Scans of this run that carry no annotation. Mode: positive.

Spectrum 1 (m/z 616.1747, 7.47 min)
616.175 999
557.162 533
558.166 204
614.180 116
124.083 50
498.143 37
499.151 33
543.136 32
555.171 31
491.496 30
559.171 30
453.953 29
520.029 28
540.003 28
155.095 27
355.253 27
161.135 26
599.760 26
338.196 26
102.070 25
355.069 25
380.101 25
205.071 24
445.377 24
292.885 24
336.190 24
303.009 23
420.500 23
437.520 23
189.000 23
318.007 23
589.148 23
133.086 22
497.893 22
499.186 22
552.946 22

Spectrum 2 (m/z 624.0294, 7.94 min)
622.029 999
540.005 112
477.988 61
393.969 39
558.016 36
475.992 30
455.990 28
624.031 26
415.973 24
541.008 21
395.965 17
413.976 16
331.955 15
290.928 12
269.938 11
289.943 11
559.019 11
457.980 11
351.961 11
476.996 10

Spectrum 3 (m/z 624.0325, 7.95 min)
622.029 999
540.005 150
477.990 54
558.015 52
455.987 34
475.994 32
393.972 29
351.962 27
541.008 24
624.033 23
331.954 22
413.976 22
415.972 20
289.943 13
269.934 12
311.945 12
333.951 11
395.968 11
457.984 11

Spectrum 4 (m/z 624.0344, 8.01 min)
622.029 999
540.006 199
558.015 51
477.988 47
393.969 42
624.034 31
475.994 31
455.986 27
415.973 23
331.953 23
413.978 21
351.957 21
541.009 16
395.963 12
353.956 11
269.939 11
559.017 10
291.936 10

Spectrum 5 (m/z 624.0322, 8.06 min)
622.029 999
540.006 127
477.989 62
558.016 49
624.030 36
455.987 32
393.970 27
475.992 26
413.977 21
331.953 17
415.974 17
457.980 15
351.956 13
559.024 12
541.006 12

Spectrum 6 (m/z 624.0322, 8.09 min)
622.029 999
540.004 153
477.989 72
558.019 49
475.993 38
455.987 31
393.971 28
624.030 26
413.976 25
541.005 21
415.973 20
289.943 17
331.955 17
478.987 12
351.959 11

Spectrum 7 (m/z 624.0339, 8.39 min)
622.029 999
540.004 128
393.971 64
477.990 54
558.017 45
624.033 30
475.995 28
331.951 26
413.976 24
351.957 23
415.970 23
455.990 22
541.007 15
478.987 14
289.942 14
495.991 13
269.931 12
559.020 11
353.952 11
287.946 11
291.939 10

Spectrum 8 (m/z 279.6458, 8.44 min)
162.946 999
136.931 944
184.073 823
104.108 601
112.989 560
180.955 421
118.920 416
192.956 412
156.891 312
198.967 310
124.999 281
166.060 275
172.951 273
154.940 234
120.935 203
228.982 203
111.980 197
208.010 191
185.072 187
236.978 176
210.969 174
221.083 166
107.083 146
250.103 146
121.021 140
202.013 140
237.985 135
160.961 133
167.910 133
181.026 133
135.918 129
217.058 129
151.869 127
131.004 125
98.985 123
160.913 121

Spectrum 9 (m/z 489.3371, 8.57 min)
489.341 999
423.190 276
180.983 203
344.993 203
352.841 191
136.055 181
364.917 174
206.951 172
322.091 172
433.881 167
277.894 165
246.076 162
380.209 162
196.954 160
254.873 157
128.000 152
319.206 152
347.193 152
438.253 152
359.908 150
435.773 150
343.011 148
337.261 145
313.022 143
406.081 143
151.975 140
300.064 140
330.858 140
380.349 140
155.000 138
248.871 133
308.993 133
357.074 133
363.956 133
219.970 131
221.037 128

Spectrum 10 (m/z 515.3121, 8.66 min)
459.246 999
104.107 313
313.271 243
146.981 184
478.328 100
460.248 94
184.073 70
485.786 50
431.188 48
515.313 46
162.947 41
479.331 39
212.049 35
415.215 35
125.001 32
278.935 29
316.953 28
180.957 27
314.274 27
334.960 26
437.191 26
486.276 25
449.197 24
467.212 24
181.021 23
163.011 21
419.238 21
450.191 21
273.001 21
475.202 20
277.121 18
478.256 18
240.097 18
260.926 17
479.261 17
203.048 16

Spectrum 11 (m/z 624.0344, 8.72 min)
622.029 999
540.004 144
558.017 58
477.991 53
624.032 34
393.971 33
475.991 33
455.986 28
415.970 24
331.952 22
541.007 19
413.981 18
559.010 13
289.943 13
373.966 11
351.966 11
309.952 10

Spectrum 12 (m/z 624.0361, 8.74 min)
622.029 999
540.005 142
558.016 45
477.989 44
415.971 34
624.031 30
393.972 30
475.996 29
455.987 26
413.975 20
541.010 20
331.955 14
351.957 14
289.942 13
457.985 12
391.976 11
287.942 10

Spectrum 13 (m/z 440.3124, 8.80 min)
266.283 999
364.257 359
267.286 353
284.294 240
285.303 187
98.981 121
438.295 119
104.104 118
199.940 109
335.117 108
286.300 104
120.092 101
302.101 101
430.055 99
388.924 96
199.099 94
273.904 94
224.000 91
397.277 91
126.843 89
135.117 89
258.976 89
420.284 89
137.137 88
266.046 88
262.900 86
295.182 86
179.041 85
336.880 85
146.107 83
142.027 81
167.925 81
281.088 81
301.303 81
398.028 81
48.017 79

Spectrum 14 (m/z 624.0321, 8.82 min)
622.029 999
540.006 135
477.990 55
558.015 52
393.968 33
475.995 29
624.033 28
415.967 25
413.974 25
455.990 19
541.008 18
331.952 16
289.944 13
353.954 13
351.963 13
269.935 13
559.013 12
248.978 11

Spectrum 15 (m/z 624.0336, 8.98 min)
622.029 999
540.006 139
477.987 58
558.015 45
413.974 34
393.970 33
415.969 31
455.989 29
475.993 24
541.010 23
624.033 21
331.954 20
351.956 18
395.960 12
457.986 12
289.944 11
333.948 11
269.938 11

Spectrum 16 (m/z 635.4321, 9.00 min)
635.433 999
104.110 118
460.092 100
281.158 98
461.900 86
457.475 82
522.836 82
206.920 77
232.133 76
505.685 76
217.745 75
280.978 74
156.075 73
230.145 73
430.137 72
233.038 71
184.080 70
402.910 69
453.698 69
397.147 68
309.164 66
142.070 65
279.057 65
284.207 65
385.083 65
434.988 65
457.197 65
518.331 65
623.055 65
175.106 64
115.969 63
166.081 63
270.797 63
457.040 62
474.873 62
487.858 62

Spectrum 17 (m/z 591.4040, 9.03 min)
591.408 999
370.351 97
512.516 92
491.797 89
351.254 88
104.106 85
495.378 85
281.148 84
323.120 84
379.027 84
483.018 84
213.938 82
230.073 82
146.987 81
259.982 81
339.841 81
213.080 80
288.910 80
382.117 80
284.929 79
185.167 77
285.759 77
296.287 77
238.864 75
313.149 75
329.932 75
506.299 75
295.189 73
357.071 73
405.083 73
488.250 73
495.936 73
431.513 72
163.109 71
454.203 71
240.025 70

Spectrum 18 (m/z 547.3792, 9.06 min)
547.378 999
184.072 248
486.282 142
356.128 118
459.215 118
486.271 112
210.979 111
441.202 111
388.081 105
426.328 105
544.347 105
416.189 103
459.431 103
166.089 102
222.911 102
399.332 101
133.093 99
160.056 99
207.997 98
442.538 98
153.056 96
287.900 95
115.032 92
275.151 92
337.724 92
203.942 91
219.027 91
249.887 91
337.165 91
347.160 91
475.220 91
211.141 89
235.997 89
351.941 89
502.262 88
179.975 86

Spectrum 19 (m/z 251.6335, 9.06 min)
136.930 999
118.920 641
176.965 183
154.940 180
175.956 148
102.926 128
60.084 123
146.947 109
141.000 104
164.993 103
155.926 99
205.049 98
112.990 96
168.055 96
167.019 93
202.965 91
139.076 90
193.966 90
172.953 88
228.948 88
119.925 83
133.866 83
205.962 83
161.961 82
210.898 82
235.805 82
208.980 80
185.935 79
210.973 79
136.992 77
236.857 77
117.955 74
178.073 74
204.035 74
214.022 74
227.103 74

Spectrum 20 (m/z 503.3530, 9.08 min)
503.354 999
365.297 329
124.996 193
361.271 151
445.039 135
120.966 132
459.254 127
105.067 120
152.990 120
381.938 113
138.963 110
244.916 109
357.996 106
178.025 103
469.816 103
449.208 101
396.029 99
282.084 98
264.092 96
137.129 95
319.197 93
329.281 93
330.275 93
173.128 92
220.892 92
334.167 92
138.928 90
204.186 90
323.213 90
173.079 89
195.009 89
216.873 87
238.950 87
145.997 85
228.954 85
121.097 84

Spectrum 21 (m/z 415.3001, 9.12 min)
415.303 999
136.925 137
373.141 120
339.223 116
313.015 111
128.988 104
174.141 100
137.137 98
327.060 94
350.132 94
400.055 94
168.925 93
256.920 93
341.246 93
159.915 86
413.320 85
334.149 83
413.178 78
260.084 77
168.876 75
206.965 75
336.077 75
118.921 74
167.029 74
301.210 74
329.292 74
127.101 72
177.951 72
188.921 72
255.006 72
279.915 72
302.680 72
329.072 72
385.056 72
253.924 71
200.055 70

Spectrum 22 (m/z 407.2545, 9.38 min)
112.999 999
169.025 846
184.079 265
170.038 184
272.858 184
290.156 182
249.041 164
361.208 164
123.125 159
167.993 159
133.067 150
158.038 150
238.179 135
189.989 132
302.936 132
104.114 130
121.108 130
313.350 130
259.206 128
264.259 128
320.197 128
282.130 126
283.881 126
228.981 123
321.199 121
333.138 121
247.241 119
254.082 119
289.888 119
314.083 119
111.110 117
249.083 117
319.199 117
325.198 117
325.881 117
339.217 117

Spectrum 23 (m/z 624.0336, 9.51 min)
622.029 999
540.006 136
477.990 45
393.968 40
558.017 38
455.985 35
475.996 35
541.005 28
413.973 26
331.955 22
624.033 19
415.972 15
457.987 12
289.941 11
351.962 10

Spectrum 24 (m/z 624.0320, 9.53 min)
622.029 999
540.006 158
393.973 51
477.990 49
558.015 47
475.992 41
455.987 30
624.029 30
541.009 24
331.955 22
413.975 22
415.974 21
457.987 16
353.951 13
332.946 13
395.971 12
351.962 11
168.002 11
291.937 11

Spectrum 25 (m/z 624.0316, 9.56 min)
622.028 999
540.005 140
477.987 51
624.032 38
475.991 37
393.968 35
558.014 33
413.974 31
541.010 30
455.985 27
415.972 23
331.953 23
351.961 22
289.943 18
478.993 18
457.979 14
391.978 11
125.992 10
602.021 10

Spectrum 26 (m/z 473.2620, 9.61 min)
473.262 999
134.981 284
339.287 235
209.015 160
379.287 155
455.255 129
288.971 124
331.339 121
273.898 114
279.905 111
280.972 111
340.299 111
170.057 105
163.142 103
302.960 103
278.980 102
149.132 98
178.002 98
296.311 98
258.949 97
359.252 97
170.941 95
176.992 95
265.258 95
271.981 95
286.082 95
295.897 95
366.135 92
391.668 92
231.945 90
259.914 90
275.197 90
410.884 90
424.456 90
440.535 90
304.070 89

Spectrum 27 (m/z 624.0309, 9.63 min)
622.029 999
540.004 132
558.018 42
477.989 36
393.970 33
455.986 29
624.034 28
475.993 22
415.973 22
413.974 20
331.954 18
541.011 18
457.979 15
478.987 13
290.922 11
289.942 10
373.961 10
351.963 10

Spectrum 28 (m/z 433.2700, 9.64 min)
169.026 999
112.999 579
430.325 147
136.931 142
264.259 136
170.047 131
95.085 129
291.008 127
323.224 126
214.002 124
267.841 124
305.014 124
395.289 124
151.034 122
308.053 118
208.109 116
343.834 116
404.304 116
424.817 113
163.010 111
295.069 111
121.117 109
138.099 109
246.860 109
340.091 107
342.938 107
343.214 107
383.234 107
122.104 106
140.070 106
195.966 106
290.122 106
211.942 104
213.025 104
324.004 104
321.214 102

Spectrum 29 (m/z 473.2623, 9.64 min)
473.259 999
339.288 332
134.980 327
209.016 275
340.292 205
149.130 155
379.291 155
240.917 147
136.928 141
429.207 134
374.118 130
345.926 125
357.982 125
218.279 120
264.261 120
299.134 120
274.923 116
318.358 114
345.230 114
455.252 114
441.225 113
453.202 113
99.042 111
142.054 111
216.976 111
228.915 111
247.235 111
296.976 111
282.917 107
286.908 107
105.067 105
107.086 105
166.161 105
210.964 105
213.973 105
426.324 105

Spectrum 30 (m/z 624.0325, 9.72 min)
622.029 999
540.006 126
477.988 59
558.015 49
415.971 39
393.972 36
624.031 33
475.995 29
455.985 27
413.979 25
331.953 24
541.013 20
333.948 16
457.987 14
621.936 14
269.936 12
289.941 11
309.958 10

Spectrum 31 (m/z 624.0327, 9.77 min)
622.030 999
540.006 136
477.989 61
624.032 48
558.019 46
475.994 40
455.987 34
413.977 29
393.972 24
415.973 23
541.008 21
457.980 19
331.953 18
269.937 14
290.930 12
287.944 11
351.959 11

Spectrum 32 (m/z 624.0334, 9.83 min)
622.029 999
540.006 135
477.990 55
558.015 42
624.034 28
393.969 26
475.994 26
455.987 22
415.973 19
541.007 18
413.976 16
331.954 13
478.987 12
290.927 11
269.936 11

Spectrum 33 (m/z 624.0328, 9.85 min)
622.029 999
540.007 110
477.987 55
475.994 50
558.017 48
455.988 34
393.971 25
415.970 24
624.037 23
541.010 19
331.952 18
413.975 16
351.958 11
291.938 11
457.983 10

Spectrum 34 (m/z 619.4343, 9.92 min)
540.005 999
477.988 523
475.993 353
413.978 274
455.984 214
558.013 206
393.972 201
619.436 191
351.960 186
309.950 135
269.936 132
309.274 111
331.949 109
371.967 107
352.942 106
541.017 104
415.973 102
478.986 92
373.969 90
125.989 82
289.940 81
391.978 79
457.982 78
191.955 77
333.949 77
184.072 73
336.944 73
311.000 69
291.934 65
394.969 65
349.962 64
287.948 62
267.939 58
292.923 57
411.978 56
559.024 53

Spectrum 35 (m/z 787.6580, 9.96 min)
184.073 999
605.548 481
603.528 147
606.558 111
111.115 62
341.299 62
149.125 60
424.727 54
185.077 52
309.277 50
787.665 46
98.983 46
352.280 45
535.158 42
537.384 42
155.151 40
136.083 38
421.258 37
678.360 37
265.255 37
239.224 36
597.895 35
643.627 35
604.539 35
716.744 35
499.488 34
544.145 34
123.123 34
146.852 34
559.164 34
230.982 32
427.207 32
577.659 32
598.153 32
782.136 32
135.124 31

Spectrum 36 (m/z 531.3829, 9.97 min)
531.386 999
403.146 135
329.953 109
261.151 101
338.826 101
289.255 98
377.088 98
393.680 98
210.961 97
240.903 97
331.948 93
256.971 91
355.977 91
378.453 91
250.097 90
254.123 90
298.969 90
478.296 90
138.049 88
312.213 88
135.121 87
239.027 87
477.296 87
273.141 86
342.076 86
432.141 86
288.932 84
314.882 84
250.932 83
163.145 81
454.432 81
184.967 80
312.793 80
346.133 80
370.937 80
258.044 79

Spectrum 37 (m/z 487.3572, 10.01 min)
487.359 999
150.945 148
356.184 140
323.811 107
103.091 105
383.156 105
331.231 102
154.948 100
381.934 99
209.021 97
393.293 96
172.817 93
300.916 93
398.222 92
272.001 90
285.164 89
442.668 88
445.241 88
225.158 86
266.875 83
394.435 83
415.173 83
300.068 82
369.693 82
98.913 81
186.940 81
461.917 81
344.698 79
446.752 79
162.914 78
313.928 78
337.201 78
380.190 78
403.130 78
405.167 78
419.212 78

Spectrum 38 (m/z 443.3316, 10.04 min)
443.330 999
139.986 120
241.932 106
417.314 106
412.794 102
188.956 96
104.104 93
125.002 92
258.018 92
400.028 92
236.931 91
361.095 91
195.970 89
281.072 89
154.938 88
162.950 88
236.242 88
267.077 86
182.986 82
208.032 82
319.941 82
136.933 81
245.892 81
119.957 79
164.112 79
222.027 79
283.966 79
380.217 79
385.142 79
439.220 79
168.982 78
209.882 78
339.202 78
392.130 78
289.967 76
329.953 76

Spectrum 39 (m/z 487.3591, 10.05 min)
487.358 999
136.927 194
313.269 172
478.941 137
167.985 135
313.184 129
191.058 124
239.961 120
150.944 119
357.918 117
393.961 117
426.098 117
210.967 111
313.667 111
331.180 111
292.878 110
305.143 110
145.978 108
295.904 108
452.191 108
168.974 106
374.965 106
196.985 104
401.167 104
150.890 102
179.175 102
227.145 102
253.125 102
304.938 102
322.012 102
343.399 102
242.992 99
265.959 97
273.009 97
373.260 97
406.422 97

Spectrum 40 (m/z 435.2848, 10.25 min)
169.025 999
113.000 787
136.931 149
339.221 108
337.206 103
184.072 96
94.994 95
232.946 85
163.015 78
154.941 74
155.037 74
210.198 74
236.835 73
284.909 73
66.889 72
361.155 72
119.082 71
258.034 71
264.271 71
366.089 70
171.029 69
251.096 69
269.048 69
422.813 69
195.964 67
260.168 67
167.016 66
198.950 66
230.079 66
109.101 65
118.916 65
209.009 65
288.281 65
331.223 65
249.902 64
257.028 64

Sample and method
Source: Homo sapiens
MS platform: maXis
Preparation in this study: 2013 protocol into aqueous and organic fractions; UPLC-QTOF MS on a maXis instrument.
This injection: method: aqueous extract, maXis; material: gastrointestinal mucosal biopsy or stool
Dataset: Human dataset
